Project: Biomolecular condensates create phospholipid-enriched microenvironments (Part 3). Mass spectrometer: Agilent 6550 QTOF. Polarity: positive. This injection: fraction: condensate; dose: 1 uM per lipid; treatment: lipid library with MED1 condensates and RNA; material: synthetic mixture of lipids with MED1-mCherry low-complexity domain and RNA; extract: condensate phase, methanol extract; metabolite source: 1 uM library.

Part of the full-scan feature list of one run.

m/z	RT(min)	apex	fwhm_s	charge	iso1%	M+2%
413.342	0.35	1.6e3	14	-	-	-
486.413	0.35	1.6e3	6	-	-	-
235.169	0.35	1.5e3	13	-	-	-
552.498	0.35	1.3e3	11	-	-	-
287.200	0.35	1.2e3	6	-	-	-
495.414	0.35	1.0e3	6	-	-	-
509.460	0.35	9.0e2	12	-	-	-
281.174	0.36	1.6e3	17	-	-	-
540.496	0.36	1.4e3	22	-	-	-
329.322	0.36	1.3e3	14	-	-	-
315.272	0.38	2.3e3	13	-	-	-
495.444	0.38	1.4e3	12	-	-	-
430.388	0.38	1.4e3	25	-	-	-
170.119	0.38	1.3e3	16	-	-	-
202.108	0.38	1.3e3	6	-	-	-
218.175	0.38	1.3e3	21	-	-	-
357.317	0.40	2.5e3	22	-	-	-
85.065	0.40	2.4e3	18	-	-	-
467.413	0.40	1.9e3	7	-	-	-
179.143	0.40	1.5e3	23	-	-	-
346.294	0.40	1.5e3	15	-	-	-
253.251	0.40	1.4e3	9	-	-	-
239.236	0.40	1.3e3	21	-	-	-
372.344	0.41	2.0e3	11	-	-	-
427.355	0.41	1.5e3	12	-	-	-
155.070	0.41	1.5e3	7	-	-	-
317.251	0.41	1.1e3	11	-	-	-
439.414	0.43	1.7e3	17	-	-	-
246.134	0.43	1.6e3	5	-	-	-
483.457	0.43	1.5e3	22	-	-	-
197.190	0.43	1.4e3	23	-	-	-
299.193	0.43	1.2e3	15	-	-	-
274.237	0.43	1.2e3	9	-	-	-
412.310	0.43	1.1e3	8	-	-	-
204.159	0.43	1.0e3	10	-	-	-
149.133	0.45	1.9e3	10	-	-	-
195.175	0.45	1.6e3	13	-	-	-
458.382	0.45	1.3e3	14	-	-	-
81.069	0.45	1.2e3	9	-	-	-
416.300	0.45	1.1e3	8	-	-	-
